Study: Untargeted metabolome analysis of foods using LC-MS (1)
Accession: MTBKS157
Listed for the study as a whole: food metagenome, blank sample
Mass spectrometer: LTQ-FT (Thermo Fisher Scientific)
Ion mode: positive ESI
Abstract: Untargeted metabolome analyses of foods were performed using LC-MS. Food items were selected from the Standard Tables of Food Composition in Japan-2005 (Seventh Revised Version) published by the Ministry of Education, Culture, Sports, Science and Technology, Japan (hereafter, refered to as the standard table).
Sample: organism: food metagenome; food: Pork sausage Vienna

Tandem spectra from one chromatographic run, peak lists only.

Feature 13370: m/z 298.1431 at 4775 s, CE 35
<peaks>
- 227.075 100%
- 228.101 58%
- 97.926 13%
- 149.986 9%
- 151.031 3%
- 99.046 2%
</peaks>

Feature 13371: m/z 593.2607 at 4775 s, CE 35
<peaks>
- 298.136 100%
- 309.158 41%
- 308.170 27%
- 567.393 17%
- 227.052 15%
- 310.109 8%
- 577.020 6%
- 468.532 2%
</peaks>

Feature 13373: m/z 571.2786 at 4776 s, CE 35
<peaks>
- 286.167 100%
- 287.239 7%
- 200.992 6%
</peaks>

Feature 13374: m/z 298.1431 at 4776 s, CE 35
<peaks>
- 227.045 100%
- 228.066 94%
- 97.911 19%
- 150.059 10%
- 151.019 9%
- 281.274 4%
- 199.102 3%
- 271.236 2%
</peaks>

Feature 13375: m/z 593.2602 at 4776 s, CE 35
<peaks>
- 298.218 100%
- 308.146 40%
- 309.149 35%
- 567.393 17%
- 310.097 9%
- 227.076 7%
- 577.443 4%
</peaks>

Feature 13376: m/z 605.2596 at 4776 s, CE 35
<peaks>
- 308.162 100%
- 320.135 65%
- 586.352 6%
- 587.391 3%
- 285.129 2%
- 370.370 2%
</peaks>

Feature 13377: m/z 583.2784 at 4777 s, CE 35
<peaks>
- 286.241 100%
- 299.199 69%
- 300.254 60%
- 298.164 59%
- 569.372 29%
- 566.387 25%
- 287.227 19%
- 500.176 18%
- 567.406 17%
- 288.288 8%
- 200.995 7%
- 344.268 6%
- 554.750 6%
- 540.172 6%
- 297.090 5%
- 549.413 5%
- 570.429 4%
- 197.034 4%
- 568.163 4%
- 312.118 4%
- 450.327 4%
- 495.221 3%
- 553.325 3%
- 517.346 3%
- 227.015 2%
- 526.317 2%
- 329.055 2%
- 305.214 2%
- 403.374 2%
- 352.272 2%
- 370.998 2%
</peaks>

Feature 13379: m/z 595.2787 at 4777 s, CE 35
<peaks>
- 298.207 100%
- 308.059 20%
- 309.269 12%
- 567.532 12%
- 310.154 11%
- 227.083 8%
- 577.390 3%
</peaks>

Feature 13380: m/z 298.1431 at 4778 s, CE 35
<peaks>
- 227.078 100%
- 228.064 67%
- 97.977 12%
- 149.992 9%
- 98.989 3%
- 151.095 3%
- 199.098 2%
</peaks>

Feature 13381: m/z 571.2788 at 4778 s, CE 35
<peaks>
- 287.116 100%
- 286.156 85%
- 288.155 49%
- 425.401 15%
- 488.290 13%
- 201.050 7%
- 202.076 6%
- 403.106 4%
- 555.561 4%
- 460.359 3%
- 326.319 2%
- 554.328 2%
</peaks>

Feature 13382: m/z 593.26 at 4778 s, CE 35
<peaks>
- 308.145 100%
</peaks>

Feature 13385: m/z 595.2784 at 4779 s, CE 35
<peaks>
- 298.135 100%
- 299.201 37%
- 567.413 17%
- 453.902 17%
- 568.536 11%
- 309.200 10%
- 577.386 8%
- 227.019 6%
- 310.179 6%
- 578.529 4%
- 416.230 3%
- 308.193 3%
- 580.428 2%
</peaks>

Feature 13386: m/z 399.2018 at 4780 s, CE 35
<peaks>
- 286.250 100%
- 113.969 2%
</peaks>

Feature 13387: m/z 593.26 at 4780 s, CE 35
<peaks>
- 308.138 100%
- 575.351 2%
</peaks>

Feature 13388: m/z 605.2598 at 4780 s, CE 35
<peaks>
- 308.149 100%
- 320.130 83%
- 586.272 8%
- 285.137 5%
- 284.238 4%
- 587.416 3%
- 461.915 3%
</peaks>

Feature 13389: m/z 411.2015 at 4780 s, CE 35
<peaks>
- 298.166 100%
- 393.283 3%
</peaks>

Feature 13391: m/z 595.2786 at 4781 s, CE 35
<peaks>
- 298.168 100%
- 299.203 27%
- 567.334 14%
- 453.991 12%
- 227.007 8%
- 578.447 8%
- 309.210 7%
- 568.486 7%
- 310.181 6%
- 447.998 5%
- 577.483 5%
- 580.411 4%
- 228.155 3%
- 416.273 3%
- 510.117 3%
- 397.813 2%
- 402.427 2%
</peaks>

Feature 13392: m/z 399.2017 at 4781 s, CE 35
<peaks>
- 286.250 100%
</peaks>

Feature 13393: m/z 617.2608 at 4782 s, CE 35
<peaks>
- 320.179 100%
- 598.316 5%
- 599.343 4%
</peaks>

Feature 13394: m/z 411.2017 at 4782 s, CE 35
<peaks>
- 298.250 100%
- 393.348 4%
- 383.276 2%
</peaks>

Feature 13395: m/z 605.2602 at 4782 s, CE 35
<peaks>
- 308.152 100%
- 320.249 75%
- 586.123 7%
- 285.295 4%
- 587.450 3%
- 284.179 3%
- 370.173 3%
- 302.239 2%
</peaks>

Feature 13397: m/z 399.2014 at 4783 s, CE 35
<peaks>
- 286.231 100%
- 114.037 3%
- 381.353 2%
</peaks>

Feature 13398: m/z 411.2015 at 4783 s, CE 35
<peaks>
- 298.137 100%
</peaks>

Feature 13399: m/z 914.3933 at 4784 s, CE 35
<peaks>
- 868.491 100%
- 895.349 78%
- 763.978 71%
- 840.587 70%
- 896.471 45%
- 795.244 38%
- 882.758 26%
- 879.573 26%
- 755.552 23%
- 878.881 21%
- 725.153 19%
- 710.123 19%
- 814.320 16%
- 583.508 13%
- 825.708 13%
- 510.512 12%
- 629.718 12%
- 611.256 10%
- 863.534 9%
- 540.321 8%
- 529.343 8%
- 828.523 7%
- 556.698 4%
</peaks>

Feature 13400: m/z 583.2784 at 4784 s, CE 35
<peaks>
- 566.337 100%
- 298.183 76%
- 299.167 71%
- 300.250 59%
- 286.191 58%
- 567.478 46%
- 500.204 36%
- 569.473 28%
- 287.106 26%
- 403.448 22%
- 201.098 22%
- 549.328 17%
- 570.574 16%
- 370.292 15%
- 228.060 11%
- 436.419 10%
- 371.437 9%
- 249.252 8%
- 170.971 8%
- 227.101 7%
- 169.051 6%
- 415.137 6%
- 344.196 6%
- 193.132 5%
- 540.502 5%
- 524.375 5%
- 553.762 5%
- 473.388 5%
- 416.274 5%
- 548.439 5%
- 284.301 5%
- 529.311 4%
- 295.235 4%
- 368.064 4%
- 554.697 4%
- 430.914 4%
</peaks>

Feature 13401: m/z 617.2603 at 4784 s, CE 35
<peaks>
- 320.168 100%
- 598.266 5%
- 599.325 3%
</peaks>

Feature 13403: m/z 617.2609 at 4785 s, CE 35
<peaks>
- 320.135 100%
- 598.271 5%
- 599.272 4%
</peaks>

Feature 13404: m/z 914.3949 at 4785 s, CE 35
<peaks>
- 388.446 100%
- 366.889 65%
- 671.302 61%
- 614.486 43%
- 700.756 39%
- 387.279 33%
- 397.290 20%
- 867.787 19%
</peaks>

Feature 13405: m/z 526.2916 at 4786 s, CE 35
<peaks>
- 508.246 100%
- 385.307 45%
- 311.310 6%
- 465.245 4%
- 293.236 3%
</peaks>

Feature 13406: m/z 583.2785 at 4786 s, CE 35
<peaks>
- 567.331 100%
- 566.434 94%
- 300.237 92%
- 299.316 85%
- 298.277 77%
- 286.168 66%
- 569.238 51%
- 500.328 47%
- 287.273 45%
- 570.032 27%
- 413.651 26%
- 568.143 25%
- 344.131 22%
- 343.145 21%
- 288.261 18%
- 358.002 15%
- 416.202 15%
- 544.028 15%
- 525.303 14%
- 540.243 13%
- 404.426 12%
- 510.702 11%
- 227.273 11%
- 429.215 10%
- 336.210 10%
- 562.291 8%
- 431.411 8%
- 553.529 8%
- 555.614 8%
- 516.110 8%
- 409.121 7%
- 418.281 6%
- 576.204 6%
- 549.385 6%
- 505.677 6%
- 279.214 5%
</peaks>

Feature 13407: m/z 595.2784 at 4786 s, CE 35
<peaks>
- 298.266 100%
- 299.178 91%
- 300.109 53%
- 579.595 33%
- 453.855 33%
- 568.495 29%
- 416.511 24%
- 578.278 20%
- 569.434 14%
- 227.142 14%
- 415.464 13%
- 561.096 12%
- 357.235 9%
- 449.078 9%
- 588.501 9%
- 318.252 9%
- 552.475 8%
- 414.400 7%
- 580.447 7%
- 565.207 7%
- 523.750 7%
- 403.297 7%
- 429.450 6%
- 582.611 6%
- 447.854 6%
- 535.503 6%
- 387.854 5%
- 553.795 5%
- 575.433 5%
- 417.279 4%
- 337.329 4%
- 511.519 4%
- 578.882 4%
- 541.842 4%
- 228.193 4%
- 467.565 4%
</peaks>

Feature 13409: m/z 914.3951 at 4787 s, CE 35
<peaks>
- 854.654 100%
- 807.461 78%
- 826.503 39%
- 549.903 37%
- 581.325 26%
- 744.973 21%
- 629.481 13%
- 688.709 11%
</peaks>

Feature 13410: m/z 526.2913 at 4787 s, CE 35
<peaks>
- 508.245 100%
- 385.397 45%
- 311.262 6%
- 293.357 4%
</peaks>

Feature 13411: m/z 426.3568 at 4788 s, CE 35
<peaks>
- 367.331 100%
- 265.221 98%
- 283.101 76%
- 247.236 61%
- 311.246 47%
- 269.119 44%
- 382.357 37%
- 255.132 36%
- 297.269 30%
- 209.072 24%
- 177.231 22%
- 241.065 22%
- 227.271 19%
- 325.298 18%
- 157.074 16%
- 153.133 12%
- 163.186 10%
- 191.190 10%
- 408.216 9%
- 213.018 8%
- 181.222 8%
- 139.038 7%
- 223.253 6%
- 149.076 5%
- 165.071 5%
- 167.141 4%
- 135.043 4%
- 151.089 4%
- 265.924 4%
- 199.065 4%
- 257.087 3%
- 384.244 3%
- 141.146 3%
- 185.185 3%
- 124.982 2%
</peaks>

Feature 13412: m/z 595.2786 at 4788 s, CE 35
<peaks>
- 299.198 100%
- 298.169 66%
- 568.412 45%
- 300.166 33%
- 416.359 29%
- 579.371 25%
- 569.268 22%
- 578.694 21%
- 417.409 20%
- 454.326 17%
- 415.375 16%
- 453.686 15%
- 388.425 14%
- 553.019 14%
- 309.069 12%
- 567.640 11%
- 581.563 10%
- 580.656 10%
- 582.483 10%
- 372.825 9%
- 551.425 9%
- 525.392 9%
- 227.121 8%
- 443.406 7%
- 541.538 7%
- 371.125 6%
- 478.284 6%
- 548.513 6%
- 233.231 5%
- 228.104 5%
- 565.115 5%
- 509.194 5%
- 508.317 5%
- 459.207 4%
- 510.294 4%
- 560.976 4%
</peaks>

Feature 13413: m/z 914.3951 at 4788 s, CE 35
<peaks>
- 898.780 100%
- 897.707 38%
- 630.113 37%
- 785.656 31%
- 896.616 26%
- 839.439 25%
- 577.304 20%
- 317.314 20%
- 647.537 14%
- 510.290 14%
- 556.782 8%
- 843.272 6%
- 617.156 5%
- 745.468 4%
</peaks>

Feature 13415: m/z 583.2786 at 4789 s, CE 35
<peaks>
- 298.145 100%
- 286.162 33%
- 227.057 8%
- 565.456 7%
- 568.428 6%
- 201.121 2%
- 343.169 2%
- 566.490 2%
</peaks>

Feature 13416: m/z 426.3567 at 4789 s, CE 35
<peaks>
- 367.236 100%
- 265.265 70%
- 283.208 52%
- 247.194 47%
- 311.285 40%
- 269.116 38%
- 297.241 31%
- 255.201 26%
- 157.057 25%
- 325.243 16%
- 181.075 15%
- 382.459 13%
- 241.136 12%
- 209.262 12%
- 191.034 11%
- 149.105 10%
- 227.190 10%
- 195.100 10%
- 152.940 9%
- 177.225 8%
- 408.235 6%
- 223.048 6%
- 167.154 6%
- 213.125 5%
- 138.895 4%
- 184.786 3%
- 407.339 3%
- 151.153 3%
- 398.053 3%
- 121.108 3%
- 171.139 3%
- 380.189 2%
- 236.849 2%
- 402.252 2%
- 143.994 2%
</peaks>

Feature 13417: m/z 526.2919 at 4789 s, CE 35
<peaks>
- 508.320 100%
- 385.312 52%
- 311.286 5%
- 293.173 3%
- 465.237 3%
- 483.291 2%
</peaks>

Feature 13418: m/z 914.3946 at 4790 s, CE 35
<peaks>
- 733.652 100%
- 786.452 54%
- 896.163 49%
- 897.378 46%
- 609.143 42%
- 779.661 37%
- 906.711 33%
- 325.234 33%
- 844.407 28%
- 871.961 28%
- 812.016 27%
- 579.147 25%
- 760.111 23%
- 879.062 21%
- 867.574 20%
- 505.427 15%
- 530.577 9%
</peaks>
